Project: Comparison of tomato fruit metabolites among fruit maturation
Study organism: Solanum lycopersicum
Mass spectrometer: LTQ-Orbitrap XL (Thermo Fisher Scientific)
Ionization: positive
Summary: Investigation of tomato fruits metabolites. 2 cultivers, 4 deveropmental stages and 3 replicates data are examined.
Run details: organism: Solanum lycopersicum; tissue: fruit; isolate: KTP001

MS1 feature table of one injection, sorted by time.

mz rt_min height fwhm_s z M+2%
102.091 0.13 9.3e5 34 - -
195.088 0.63 3.7e5 16 - -
125.986 0.68 1.3e6 6 - -
151.035 0.70 1.7e7 4 1 2
110.009 0.72 4.0e7 4 1 14
223.989 0.72 1.2e7 6 1 27
170.066 0.72 5.4e6 6 1 14
128.019 0.72 4.0e6 6 1 12
152.036 0.72 3.6e6 6 1 6
146.165 0.72 3.1e6 10 1 -
239.967 0.72 2.5e6 5 1 14
182.963 0.72 2.4e6 6 - -
129.040 0.72 2.2e6 6 1 14
265.016 0.72 2.1e6 5 1 27
242.000 0.72 2.0e6 6 1 28
200.973 0.72 1.8e6 6 1 24
167.013 0.72 1.7e6 6 1 -
198.940 0.72 1.6e6 5 1 13
268.948 0.72 1.1e6 5 - -
382.928 0.72 9.4e5 5 1 52
243.020 0.72 9.0e5 6 - -
158.012 0.72 7.8e5 6 - -
157.015 0.72 7.2e5 6 - -
171.067 0.72 6.0e5 6 - -
184.960 0.72 5.9e5 6 - -
183.963 0.72 5.8e5 6 - -
284.046 0.72 5.7e5 5 1 30
130.965 0.72 5.3e5 6 - -
129.020 0.72 5.1e5 6 - -
123.040 0.72 5.1e5 6 1 -
423.955 0.72 4.9e5 5 - -
410.923 0.72 4.7e5 5 - -
169.046 0.72 4.3e5 6 - -
122.537 0.72 4.2e5 5 - -
269.949 0.72 4.0e5 5 - -
309.974 0.72 3.8e5 5 - -
270.945 0.72 3.7e5 5 - -
129.139 0.72 3.5e5 10 - -
216.951 0.72 3.5e5 6 - -
398.906 0.72 3.3e5 5 - -
337.969 0.72 3.2e5 5 - -
258.998 0.72 3.2e5 5 - -
312.920 0.72 3.1e5 5 - -
110.009 0.74 4.2e7 6 1 14
151.035 0.74 2.8e7 6 1 1
114.988 0.74 2.5e6 6 1 14
132.998 0.74 1.7e6 6 1 13
105.003 0.74 1.1e6 6 - -
112.087 0.74 9.9e5 9 - -
171.992 0.74 8.4e5 6 - -
175.045 0.74 5.0e5 6 - -
102.970 0.74 3.2e5 6 - -
130.086 0.76 3.1e6 5 - -
148.116 0.76 4.9e5 5 - -
156.077 0.78 8.6e5 11 1 -
203.223 0.78 6.5e5 5 - -
160.181 0.78 3.2e5 10 - -
122.925 0.80 1.1e7 5 - -
134.045 0.80 3.7e5 8 - -
208.973 0.82 2.1e6 4 - -
209.957 0.82 1.4e6 4 - -
189.160 0.82 9.8e5 6 1 -
164.074 0.82 7.0e5 9 - -
147.076 0.82 6.7e5 5 - -
273.136 0.82 3.2e5 6 - -
185.032 0.85 7.1e6 7 1 7
222.988 0.85 5.7e6 4 - -
167.022 0.85 2.7e6 7 - -
256.982 0.85 2.5e6 4 - -
223.972 0.85 1.9e6 5 - -
171.017 0.85 9.4e5 5 - -
224.986 0.85 9.2e5 4 - -
168.006 0.85 7.1e5 5 - -
104.107 0.87 2.6e7 6 1 -
175.119 0.87 2.9e6 7 1 -
102.055 0.87 1.2e6 8 - -
296.066 0.87 7.6e5 5 - -
142.027 0.87 4.3e5 4 - -
104.107 0.89 2.3e7 4 1 -
219.027 0.89 1.5e7 7 1 8
399.144 0.89 6.7e5 5 - -
543.132 0.89 4.5e5 8 - -
203.053 0.89 3.2e5 8 - -
104.071 0.91 5.2e7 5 1 -
381.079 0.91 1.4e7 5 1 6
105.074 0.91 2.1e6 5 - -
118.086 0.91 1.7e6 5 - -
490.177 0.91 1.3e6 5 - -
116.071 0.91 1.0e6 5 - -
258.110 0.91 5.8e5 12 - -
446.187 0.91 4.7e5 5 - -
157.061 0.91 3.3e5 4 - -
134.081 0.91 3.3e5 6 - -
476.161 0.91 3.2e5 5 - -
147.076 0.93 2.6e7 10 1 -
148.060 0.93 1.9e7 9 1 11
130.086 0.93 2.0e6 5 - -
139.058 0.93 1.9e6 5 - -
348.070 0.93 1.8e6 5 - -
189.123 0.93 8.4e5 5 1 -
325.113 0.93 5.5e5 23 1 -
244.093 0.93 5.2e5 4 - -
573.106 0.93 4.9e5 12 1 -
175.108 0.93 4.8e5 4 - -
161.092 0.93 4.5e5 5 - -
138.052 0.93 4.4e5 5 - -
256.082 0.93 4.0e5 4 - -
138.057 0.93 3.9e5 4 - -
124.039 0.93 3.1e5 4 - -
332.134 0.93 3.1e5 4 - -
230.990 0.95 3.2e7 9 1 7
308.091 0.95 4.3e6 5 1 -
423.017 0.95 7.3e5 8 1 10
119.090 0.95 6.7e5 6 - -
215.016 0.95 3.6e5 11 - -
170.081 0.95 3.2e5 5 - -
162.076 0.95 3.2e5 8 - -
147.076 0.97 2.2e7 13 1 1
148.060 0.97 1.9e7 9 1 11
104.071 0.97 1.5e7 6 - -
182.081 0.97 1.2e7 6 1 -
134.045 0.97 2.5e6 7 1 -
102.055 0.97 2.1e6 11 1 11
193.034 0.97 1.5e6 10 - -
120.066 0.97 1.4e6 11 - -
136.076 0.97 1.4e6 6 1 -
163.060 0.97 8.2e5 24 1 -
133.032 0.97 6.0e5 6 - -
129.018 0.97 3.3e5 5 - -
133.061 0.99 1.8e6 15 - -
116.034 0.99 5.9e5 15 - -
166.058 0.99 3.8e5 4 - -
230.985 0.99 3.6e5 6 - -
230.996 0.99 3.2e5 4 - -
147.077 1.01 2.1e7 6 1 1
132.102 1.01 1.5e6 3 - -
268.946 1.01 1.5e6 9 1 15
460.973 1.01 1.1e6 11 1 14
587.094 1.01 3.1e5 14 - -
104.107 1.07 2.1e6 7 - -
132.102 1.10 8.5e6 5 1 -
148.061 1.10 7.4e6 5 - -
360.150 1.10 6.8e5 15 1 -
132.102 1.14 8.6e6 11 1 -
180.087 1.20 5.9e5 25 1 -
198.097 1.22 5.0e5 15 - -
118.086 1.24 2.2e6 13 - -
127.039 1.24 4.8e5 24 - -
175.024 1.26 2.1e6 4 - -
150.058 1.28 3.0e6 6 1 5
129.018 1.28 2.0e6 6 1 -
139.003 1.28 5.4e5 4 - -
189.123 1.28 3.4e5 6 1 -
210.061 1.31 1.8e7 6 1 1
193.034 1.31 1.3e7 6 1 1
308.091 1.31 7.5e6 5 1 4
348.070 1.31 3.2e6 6 1 -
148.043 1.31 1.2e6 5 - -
133.032 1.31 9.0e5 5 - -
176.027 1.31 6.6e5 5 1 -
402.088 1.31 5.3e5 6 - -
170.081 1.31 4.8e5 5 - -
104.053 1.31 3.9e5 5 - -
385.061 1.31 3.3e5 5 - -
124.039 1.31 3.3e5 6 - -
250.038 1.31 3.2e5 4 - -
322.077 1.33 1.1e6 5 1 -
162.076 1.33 3.7e5 6 - -
259.092 1.33 3.4e5 4 - -
132.102 1.35 1.3e7 9 1 -
102.091 1.35 7.2e5 33 - -
165.055 1.37 7.3e5 5 - -
324.129 1.41 8.5e5 10 1 -
132.102 1.43 5.7e7 6 1 -
133.105 1.43 3.8e6 7 1 -
374.108 1.45 4.9e5 7 1 -
165.055 1.47 1.0e7 5 1 -
136.076 1.47 3.1e6 7 1 -
123.044 1.47 3.6e5 7 - -
182.081 1.49 3.0e7 7 1 1
136.076 1.49 3.5e6 4 1 -
147.044 1.49 5.0e5 5 1 -
132.102 1.51 5.1e7 8 1 -
121.065 1.51 4.6e5 5 - -
176.092 1.53 5.6e5 8 1 -
102.091 1.55 8.1e5 4 - -
121.065 1.57 8.9e5 6 1 -
138.091 1.57 5.3e5 7 1 -
148.060 1.61 5.5e5 43 - -
268.104 1.63 8.2e6 9 1 1
136.062 1.63 9.3e5 9 1 -
102.091 1.65 8.8e5 9 - -
152.057 1.72 7.1e5 5 - -
195.088 1.72 3.3e5 43 - -
147.076 1.74 6.1e5 41 - -
132.102 1.81 2.1e6 7 - -
284.099 1.81 1.5e6 11 1 -
102.091 1.81 8.7e5 11 - -
152.057 1.86 1.4e6 10 1 -
168.088 1.86 5.2e5 12 1 -
